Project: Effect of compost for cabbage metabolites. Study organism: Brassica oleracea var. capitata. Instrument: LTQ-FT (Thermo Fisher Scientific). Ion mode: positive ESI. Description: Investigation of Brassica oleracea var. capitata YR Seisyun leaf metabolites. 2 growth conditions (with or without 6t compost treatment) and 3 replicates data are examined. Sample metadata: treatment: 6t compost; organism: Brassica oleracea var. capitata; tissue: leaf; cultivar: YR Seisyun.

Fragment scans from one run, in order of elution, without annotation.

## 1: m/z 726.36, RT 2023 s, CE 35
# m/z | int
613.47 | 10000
609.21 | 4241
708.41 | 3091
608.23 | 2903
628.31 | 2112
627.08 | 1899
596.57 | 1469
703.08 | 1360
550.09 | 1166
707.36 | 1008
473.45 | 885
572.48 | 819
595.47 | 804
540.62 | 687
465.21 | 682
694.60 | 654
614.39 | 651
564.03 | 619
544.94 | 524
559.14 | 523
597.84 | 506
664.90 | 482

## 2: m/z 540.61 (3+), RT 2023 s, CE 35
# m/z | int
680.02 | 10000
472.01 | 8687
522.01 | 5791
501.88 | 4778
404.84 | 4746
297.57 | 4487
481.50 | 4053
762.71 | 3650
308.42 | 3604
1164.54 | 3440
439.39 | 3428
343.23 | 3235
484.31 | 3176
367.08 | 3145
464.56 | 2759
523.40 | 2720
672.25 | 2625
183.18 | 2429
736.27 | 2400
510.98 | 2349
245.20 | 2205
262.30 | 2168

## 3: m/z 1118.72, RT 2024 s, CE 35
# m/z | int
956.41 | 10000
794.61 | 4131
1054.26 | 2505
793.88 | 2107
776.32 | 1969
871.10 | 1594
902.09 | 1409
1090.56 | 1346
920.51 | 1062
1046.79 | 995
793.15 | 988
583.45 | 936
942.18 | 778
550.54 | 747
335.27 | 591
1058.82 | 549
827.32 | 540
904.02 | 520
409.57 | 468
715.76 | 406
833.04 | 312
337.12 | 293

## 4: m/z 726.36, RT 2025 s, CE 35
# m/z | int
613.44 | 10000
627.46 | 5825
596.29 | 4287
608.33 | 3955
708.35 | 3855
609.27 | 3503
614.29 | 1897
707.68 | 1808
501.45 | 1335
694.01 | 1134
351.54 | 1058
371.48 | 928
651.39 | 900
706.80 | 807
284.04 | 784
646.15 | 739
513.35 | 734
563.12 | 708
456.28 | 584
361.10 | 539
434.47 | 532
461.23 | 504

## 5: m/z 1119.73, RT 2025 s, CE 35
# m/z | int
957.36 | 10000
1075.35 | 3694
794.28 | 3416
520.52 | 3367
795.28 | 3013
956.07 | 2661
1100.80 | 2595
903.51 | 2390
950.92 | 2316
990.34 | 1963
674.14 | 1927
917.05 | 1837
1055.30 | 1682
1059.35 | 1624
776.27 | 1443
554.56 | 1350
470.97 | 1300
1053.17 | 1257
801.42 | 1180
360.28 | 1134
810.67 | 1088
849.53 | 1044

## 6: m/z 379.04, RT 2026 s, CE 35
# m/z | int
310.95 | 10000
309.96 | 3286

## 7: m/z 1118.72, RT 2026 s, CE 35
# m/z | int
956.42 | 10000
794.39 | 8018
1054.35 | 3831
570.29 | 3254
776.21 | 2676
925.83 | 2367
1091.86 | 2030
836.27 | 1239
818.52 | 1237
671.33 | 1199
827.89 | 977
731.34 | 959
866.41 | 546
920.55 | 266

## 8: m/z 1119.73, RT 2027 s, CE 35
# m/z | int
795.49 | 10000
956.78 | 8145
957.58 | 6123
1055.35 | 5952
794.80 | 5776
539.07 | 5288
821.05 | 4541
1095.63 | 4167
976.79 | 3896
367.39 | 3376
917.29 | 2837
943.23 | 2837
1091.65 | 2800
903.46 | 2406
811.04 | 2141
1058.61 | 1952
673.02 | 1648
583.18 | 1569
774.96 | 1318
1053.79 | 1260
878.98 | 1180
797.76 | 1172

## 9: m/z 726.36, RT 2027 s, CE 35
# m/z | int
613.50 | 10000
609.29 | 7446
707.43 | 2856
596.43 | 2366
553.77 | 2000
424.70 | 1633
708.44 | 1632
608.09 | 1558
627.35 | 1404
628.51 | 1122
287.28 | 1030
703.02 | 1030
298.42 | 970
400.32 | 912
645.65 | 912
462.30 | 879
614.19 | 799
315.23 | 764
413.01 | 759
610.31 | 732
571.50 | 715
586.46 | 699

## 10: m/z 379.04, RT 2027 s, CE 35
# m/z | int
310.95 | 10000
310.00 | 3142

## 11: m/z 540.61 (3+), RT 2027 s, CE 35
# m/z | int
736.35 | 10000
490.98 | 6890
508.85 | 4319
470.51 | 3657
378.11 | 3379
418.41 | 3232
484.41 | 3120
531.13 | 2832
519.40 | 2761
497.06 | 2739
512.19 | 2489
522.94 | 2469
501.93 | 2465
818.08 | 2101
526.84 | 1968
226.11 | 1868
525.06 | 1646
315.32 | 1556
326.98 | 1423
812.62 | 1399
424.54 | 1250
238.22 | 1246

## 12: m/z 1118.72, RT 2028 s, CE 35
# m/z | int
793.99 | 10000
810.89 | 4375
956.22 | 3877
920.80 | 3567
910.16 | 3521
938.13 | 3110
490.14 | 3096
935.69 | 2766
1054.08 | 2725
1100.48 | 2634
728.10 | 2529
1020.58 | 2310
884.35 | 2242
1090.64 | 1881
1055.59 | 1693
794.61 | 1153
648.35 | 601

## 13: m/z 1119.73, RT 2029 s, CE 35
# m/z | int
1101.30 | 10000
957.36 | 9077
839.89 | 5229
706.76 | 3645
1055.67 | 3259
897.48 | 3230
962.78 | 2727
956.11 | 2615
1054.48 | 2515
783.04 | 2103
810.18 | 2056
989.75 | 1619
650.15 | 1361
890.35 | 1292
1047.61 | 1136
891.45 | 931
719.98 | 850
795.23 | 804
1020.74 | 646

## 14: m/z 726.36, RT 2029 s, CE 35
# m/z | int
613.37 | 10000
627.67 | 4978
596.38 | 4863
707.46 | 4524
609.30 | 2759
708.40 | 2142
608.33 | 1908
614.26 | 1302
628.65 | 1167
626.69 | 1084
680.55 | 930
533.11 | 864
672.74 | 813
624.71 | 767
691.74 | 707
551.47 | 638
578.62 | 587
246.07 | 583
405.31 | 473
243.09 | 457
280.55 | 439
515.91 | 437

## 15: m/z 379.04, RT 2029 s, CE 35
# m/z | int
310.95 | 10000
309.96 | 3174

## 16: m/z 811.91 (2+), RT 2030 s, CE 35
# m/z | int
736.79 | 10000
737.55 | 5454
680.20 | 4634
788.55 | 3125
680.99 | 2433
1165.52 | 2292
723.31 | 1991
794.04 | 1071
666.22 | 987
1066.49 | 964
1164.51 | 938
1166.59 | 881
1222.56 | 715
802.20 | 673
666.85 | 668
793.39 | 501
1065.46 | 464
789.43 | 435
1223.58 | 423
722.50 | 409
1067.46 | 384
728.56 | 379

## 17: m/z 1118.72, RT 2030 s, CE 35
# m/z | int
956.56 | 10000
1054.51 | 2974
1091.52 | 2556
858.59 | 1790
610.61 | 1410
980.26 | 1220
902.22 | 945
809.41 | 889
912.56 | 474

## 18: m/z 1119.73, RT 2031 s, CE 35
# m/z | int
1083.28 | 10000
811.03 | 8188
1075.02 | 6636
837.42 | 5547
794.64 | 3381
940.66 | 2993
957.30 | 2876
955.26 | 2605
1054.95 | 1571
732.29 | 1268
819.67 | 1227
795.26 | 1182
777.26 | 1174
689.93 | 1025
939.47 | 919

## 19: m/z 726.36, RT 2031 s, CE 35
# m/z | int
627.55 | 10000
613.49 | 8545
596.32 | 6309
609.30 | 4324
614.42 | 4089
608.07 | 2959
704.09 | 2390
295.22 | 1824
417.25 | 1456
498.40 | 1339
371.42 | 1337
524.69 | 1248
515.42 | 1237
667.57 | 1145
707.41 | 1136
708.21 | 1136
666.50 | 1118
636.04 | 1064
652.54 | 959
681.27 | 951
612.85 | 939
644.70 | 923

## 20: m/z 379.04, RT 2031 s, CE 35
# m/z | int
310.97 | 10000
310.01 | 3264

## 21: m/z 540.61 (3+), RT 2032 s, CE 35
# m/z | int
736.65 | 10000
523.27 | 4443
533.86 | 3616
379.23 | 2576
440.74 | 2517
461.26 | 2505
482.15 | 2264
509.87 | 2208
457.41 | 2102
310.87 | 1764
449.20 | 1549
475.49 | 1385
375.12 | 1168
445.29 | 1132
313.18 | 1039
275.33 | 1003
247.21 | 997
403.30 | 919
336.09 | 862
456.16 | 758
259.19 | 726
495.24 | 688

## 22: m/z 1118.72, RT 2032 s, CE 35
# m/z | int
1099.75 | 10000
956.64 | 9595
577.02 | 8818
956.00 | 8467
646.60 | 6401
988.67 | 6045
1075.79 | 5308
917.10 | 5195
971.65 | 5190
794.30 | 5078
1100.74 | 5039
856.51 | 4351
779.43 | 4158
352.55 | 2717
1015.70 | 2554
1090.63 | 2234
776.35 | 2001
1054.32 | 1996
1034.73 | 1548

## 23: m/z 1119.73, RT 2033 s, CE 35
# m/z | int
957.21 | 10000
1091.64 | 7817
1005.06 | 4995
1101.52 | 3928
706.58 | 3350
560.61 | 3293
895.80 | 2986
648.34 | 2244
752.88 | 1921
984.30 | 1061
1008.99 | 987
810.77 | 831

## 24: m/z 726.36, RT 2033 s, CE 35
# m/z | int
613.31 | 10000
627.33 | 6660
708.30 | 5366
707.25 | 4978
596.39 | 4634
608.59 | 3862
609.36 | 3618
295.34 | 2874
679.61 | 2211
371.43 | 2195
628.52 | 1798
702.78 | 1780
693.61 | 1776
361.10 | 1659
655.72 | 1656
685.52 | 1372
529.22 | 1285
686.46 | 1173
640.36 | 1151
469.22 | 1103
595.71 | 1078
680.55 | 956

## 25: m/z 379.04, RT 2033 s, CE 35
# m/z | int
310.96 | 10000
309.97 | 3218

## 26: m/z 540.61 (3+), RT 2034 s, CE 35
# m/z | int
530.54 | 10000
813.38 | 6499
1065.47 | 6064
428.12 | 4675
377.48 | 4639
493.82 | 4072
395.03 | 3276
242.49 | 3115
512.44 | 3069
626.32 | 2859
390.77 | 2556
456.40 | 2490
476.61 | 2118
583.42 | 1982
378.12 | 1757
371.96 | 1748
265.28 | 1686
471.66 | 1417
509.14 | 1247
309.60 | 1030
441.98 | 911
239.15 | 840

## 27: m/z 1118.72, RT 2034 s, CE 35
# m/z | int
955.91 | 10000
1091.41 | 6709
1043.75 | 6318
557.38 | 6030
1082.61 | 5747
1054.33 | 5527
775.39 | 5361
794.47 | 3987
792.46 | 3875
836.31 | 3640
520.68 | 3450
705.51 | 1323

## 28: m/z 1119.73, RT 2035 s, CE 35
# m/z | int
1006.54 | 10000
668.49 | 9341
1037.36 | 9282
877.56 | 9175
939.47 | 6226
1020.97 | 6191
641.56 | 6035
957.43 | 5933
903.37 | 5479
782.26 | 4834
1101.44 | 3738
631.39 | 3379
1007.17 | 3020

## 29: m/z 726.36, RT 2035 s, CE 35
# m/z | int
613.33 | 10000
596.36 | 6675
627.65 | 4011
707.39 | 3726
708.32 | 3413
609.23 | 2952
608.49 | 2544
614.53 | 1957
685.38 | 1858
551.73 | 1215
658.22 | 981
281.14 | 848
555.03 | 833
464.07 | 831
557.36 | 818
605.23 | 783
469.04 | 741
698.57 | 685
457.94 | 682
671.13 | 665
718.08 | 634
640.31 | 632

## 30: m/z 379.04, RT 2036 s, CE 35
# m/z | int
310.94 | 10000
309.93 | 3289

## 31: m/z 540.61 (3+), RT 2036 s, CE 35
# m/z | int
736.68 | 10000
525.48 | 1169
509.94 | 627
440.22 | 457
523.43 | 395
474.60 | 328
456.32 | 314
522.83 | 308
842.77 | 253
722.38 | 247
521.27 | 242
309.18 | 222
429.30 | 218

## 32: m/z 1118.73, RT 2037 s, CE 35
# m/z | int
1075.85 | 10000
762.39 | 5107
877.16 | 4998
763.43 | 4690
1034.43 | 4172
956.53 | 2642
366.93 | 2549
665.14 | 1630

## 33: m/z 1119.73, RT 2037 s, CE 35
# m/z | int
1055.56 | 10000
943.08 | 2754
1044.69 | 2424
1061.74 | 2314
473.32 | 2286
962.62 | 2135
575.24 | 1849
893.62 | 1750
1119.95 | 1664
1056.94 | 1372
837.85 | 1102
795.25 | 952
889.08 | 802
1021.52 | 728

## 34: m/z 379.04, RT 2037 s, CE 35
# m/z | int
310.98 | 10000
309.95 | 3350

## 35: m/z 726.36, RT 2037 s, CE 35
# m/z | int
708.08 | 10000
613.32 | 9268
596.29 | 4385
627.24 | 4170
608.37 | 3948
609.35 | 3740
628.58 | 2142
361.11 | 1283
293.96 | 1011
333.05 | 972
705.09 | 955
639.51 | 769
708.77 | 756
653.46 | 703
427.28 | 664
345.24 | 649
689.37 | 649
563.47 | 615
666.35 | 586
295.14 | 567
529.25 | 555
627.97 | 518

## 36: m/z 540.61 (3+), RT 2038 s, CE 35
# m/z | int
459.82 | 10000
482.84 | 7358
421.35 | 3796
522.32 | 3645
523.06 | 3186
496.19 | 2678
175.22 | 2233
471.68 | 2191
241.26 | 2075
476.40 | 1840
374.57 | 1777
736.52 | 1387
244.01 | 1344
513.34 | 1238
512.22 | 1187
308.22 | 969
485.67 | 908
168.23 | 750
423.44 | 695
309.93 | 640
324.13 | 638
243.03 | 531

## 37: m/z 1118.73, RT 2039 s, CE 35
# m/z | int
793.44 | 10000
433.36 | 4968
646.15 | 3215
655.69 | 2413
956.09 | 2041
626.47 | 1808
938.62 | 793

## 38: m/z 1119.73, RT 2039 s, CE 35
# m/z | int
729.01 | 10000
1101.57 | 7085
1009.02 | 6060
963.56 | 5396
989.53 | 4873
1055.59 | 4851
420.73 | 4529
610.37 | 3892
1091.87 | 3394
961.61 | 3286
878.56 | 2544
672.89 | 1619
558.68 | 1556
628.20 | 1355

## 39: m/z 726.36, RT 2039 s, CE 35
# m/z | int
613.31 | 10000
627.39 | 8135
708.31 | 5571
609.37 | 5444
596.28 | 4841
628.55 | 4573
707.34 | 4019
710.72 | 3657
614.57 | 1536
608.32 | 1412
371.50 | 1335
653.24 | 1300
286.00 | 1247
464.46 | 1160
361.17 | 1113
429.48 | 1012
554.63 | 871
414.12 | 841
525.48 | 754
619.85 | 743
641.62 | 733
687.40 | 665

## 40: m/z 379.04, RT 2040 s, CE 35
# m/z | int
311.03 | 10000
310.12 | 4099

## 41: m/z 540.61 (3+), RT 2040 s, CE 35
# m/z | int
522.43 | 10000
462.63 | 5757
410.24 | 3762
512.15 | 3093
461.30 | 2998
334.20 | 2834
379.34 | 2517
523.16 | 1980
412.40 | 1973
378.05 | 1813
735.26 | 1741
728.55 | 1436
332.15 | 1313
680.21 | 1106
496.38 | 1075
369.42 | 876
327.15 | 840
245.20 | 839
454.48 | 795
428.34 | 788
472.01 | 604
505.36 | 556

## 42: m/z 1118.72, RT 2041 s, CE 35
# m/z | int
988.70 | 10000
795.03 | 6006
502.26 | 5225
1010.62 | 4771
956.08 | 3491
391.25 | 3396
794.26 | 3320
424.03 | 2781
950.54 | 2625
422.29 | 2622
1100.44 | 1740
936.32 | 1116

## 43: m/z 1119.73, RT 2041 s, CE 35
# m/z | int
920.82 | 10000
957.16 | 9609
876.19 | 9390
1091.12 | 8359
838.06 | 8257
962.31 | 7407
862.44 | 6260
1073.77 | 6235
769.14 | 5908
1055.69 | 5679
1084.65 | 5430
609.37 | 3877
1045.45 | 3516
1101.29 | 2605
1083.20 | 2316
795.46 | 2123
948.71 | 1761
845.75 | 1210

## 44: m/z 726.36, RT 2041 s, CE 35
# m/z | int
609.40 | 10000
613.33 | 9390
627.56 | 8516
608.39 | 5811
596.30 | 4746
707.36 | 4541
614.56 | 3254
703.22 | 2861
708.22 | 2439
618.82 | 1538
415.28 | 1465
295.23 | 1212
680.14 | 1172
475.40 | 1127
595.39 | 1120
685.43 | 1048
628.42 | 988
516.64 | 954
610.21 | 953
694.09 | 953
581.31 | 948
429.34 | 900

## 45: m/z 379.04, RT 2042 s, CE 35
# m/z | int
310.98 | 10000
310.00 | 3125

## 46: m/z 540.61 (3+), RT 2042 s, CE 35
# m/z | int
495.04 | 10000
530.09 | 8306
736.46 | 6802
334.63 | 5806
522.30 | 4275
523.35 | 3828
482.56 | 3518
739.20 | 3345
512.46 | 3181
397.16 | 2852
378.52 | 2742
443.97 | 2578
497.05 | 2373
431.73 | 1776
160.35 | 1495
497.87 | 1411
503.37 | 1372
169.36 | 1252
513.23 | 1075
336.24 | 1071
466.27 | 1050
358.15 | 839

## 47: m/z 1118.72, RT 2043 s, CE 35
# m/z | int
810.48 | 10000
681.41 | 7554
1006.33 | 5054
680.73 | 4558
668.58 | 4167
574.28 | 4104

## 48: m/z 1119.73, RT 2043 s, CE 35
# m/z | int
957.52 | 10000
859.52 | 6465
914.92 | 4856
684.59 | 2688
845.36 | 2488
775.64 | 2262
665.36 | 1981
822.40 | 1019

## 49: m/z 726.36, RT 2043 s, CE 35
# m/z | int
613.49 | 10000
627.39 | 7773
609.23 | 6606
708.30 | 5303
596.36 | 4595
608.16 | 3794
707.55 | 3105
628.55 | 1899
668.35 | 1807
427.61 | 1381
685.34 | 1210
361.36 | 1198
540.37 | 1126
489.78 | 996
539.49 | 992
614.50 | 971
366.08 | 812
465.17 | 806
447.55 | 754
632.38 | 733
437.43 | 715
505.35 | 696

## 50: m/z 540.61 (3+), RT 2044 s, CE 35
# m/z | int
522.95 | 10000
482.05 | 8862
736.39 | 8467
728.24 | 6138
378.06 | 5703
482.99 | 4382
509.59 | 3748
1164.57 | 3555
342.34 | 3198
393.24 | 2871
323.44 | 1700
327.08 | 1654
504.12 | 1490
521.93 | 1309
301.12 | 1166
257.30 | 860
510.74 | 781
500.23 | 681

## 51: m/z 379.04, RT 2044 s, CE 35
# m/z | int
310.95 | 10000
310.00 | 3044

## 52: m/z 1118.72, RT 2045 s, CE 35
# m/z | int
956.56 | 10000
794.53 | 9355
666.33 | 7153
1091.54 | 5840
955.88 | 5498
987.17 | 4263
462.21 | 4053
670.64 | 3494
711.24 | 3445
918.59 | 3230
502.11 | 3208
602.28 | 3044
499.55 | 2937
682.18 | 2874
432.38 | 2272
1082.71 | 2203

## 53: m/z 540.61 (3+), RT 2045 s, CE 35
# m/z | int
523.32 | 10000
737.10 | 9780
390.48 | 9380
525.62 | 9102
492.04 | 6602
736.21 | 5425
436.33 | 4729
187.13 | 4507
310.32 | 3501
485.03 | 3286
513.14 | 2742
238.10 | 2433
438.41 | 1935
784.73 | 1755
341.06 | 1740
369.18 | 1456
365.79 | 1453
509.89 | 1274
429.36 | 1226
522.24 | 1136
462.13 | 759

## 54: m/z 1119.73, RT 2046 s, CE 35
# m/z | int
1036.80 | 10000
776.98 | 3430
921.44 | 3291
943.54 | 2301
795.18 | 2159
957.15 | 1771
1090.65 | 1582
962.80 | 1506
781.46 | 1373
1101.60 | 1351
667.31 | 1035
810.65 | 510

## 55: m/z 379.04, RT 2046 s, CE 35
# m/z | int
310.93 | 10000
309.91 | 2964

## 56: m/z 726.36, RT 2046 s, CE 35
# m/z | int
613.34 | 10000
596.39 | 6924
627.60 | 5493
707.33 | 3491
608.43 | 3108
614.30 | 2281
609.36 | 2172
633.38 | 2115
700.95 | 1664
561.41 | 1553
708.10 | 1434
691.88 | 1421
626.68 | 1309
307.39 | 1276
305.92 | 1141
329.49 | 1088
685.38 | 1067
395.23 | 979
347.09 | 873
473.37 | 728
628.37 | 690
597.13 | 668

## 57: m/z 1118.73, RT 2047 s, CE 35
# m/z | int
1086.39 | 10000
1015.70 | 8550
795.81 | 7056
360.61 | 6084
955.98 | 5454
871.27 | 4578
1100.31 | 4250
840.23 | 4180
864.95 | 2810
991.96 | 2222
1008.67 | 2170

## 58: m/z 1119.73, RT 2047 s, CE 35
# m/z | int
822.23 | 10000
866.42 | 7959
1006.48 | 6240
1091.55 | 5767
528.94 | 5518
548.26 | 4644
1097.90 | 4602
902.17 | 4595
497.36 | 4487
1061.79 | 4060
848.96 | 3057
819.73 | 2488
665.22 | 2030
1054.64 | 1342

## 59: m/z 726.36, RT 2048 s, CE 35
# m/z | int
613.53 | 10000
627.35 | 8613
708.28 | 8428
609.47 | 6318
628.53 | 5625
608.40 | 4800
612.80 | 3977
614.58 | 3838
385.24 | 2834
596.41 | 2676
707.41 | 2666
427.34 | 1650
296.43 | 1571
315.66 | 1559
610.41 | 1490
668.69 | 1192
424.55 | 1189
474.22 | 1186
361.35 | 1063
681.39 | 1013
275.27 | 859
632.33 | 836

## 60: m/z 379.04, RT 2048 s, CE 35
# m/z | int
310.95 | 10000
309.98 | 3279

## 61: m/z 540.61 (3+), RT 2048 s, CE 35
# m/z | int
522.28 | 10000
406.27 | 9268
491.33 | 9199
523.26 | 8174
504.02 | 6792
736.38 | 5708
427.14 | 5688
483.25 | 5542
453.66 | 5024
288.98 | 4036
393.17 | 3875
327.32 | 3586
408.35 | 3269
882.62 | 3059
361.12 | 3054
628.38 | 3015
397.20 | 2957
423.10 | 2734
680.58 | 2457
258.22 | 2413
378.28 | 2074
431.04 | 2025

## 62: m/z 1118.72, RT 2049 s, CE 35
# m/z | int
1008.52 | 10000
794.23 | 5288
666.44 | 4783
681.07 | 4202
848.52 | 2795
1027.33 | 2725
955.87 | 2620
906.15 | 2417
1073.64 | 2285
613.33 | 1193
633.49 | 1056
971.22 | 782

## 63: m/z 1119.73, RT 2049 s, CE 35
# m/z | int
942.98 | 10000
1101.83 | 7812
634.10 | 5000
1086.92 | 4084
1008.90 | 2810
1050.05 | 2771
795.30 | 2382
966.83 | 1873
1083.47 | 1691
632.40 | 1219
1004.62 | 1155
778.31 | 849
837.02 | 845
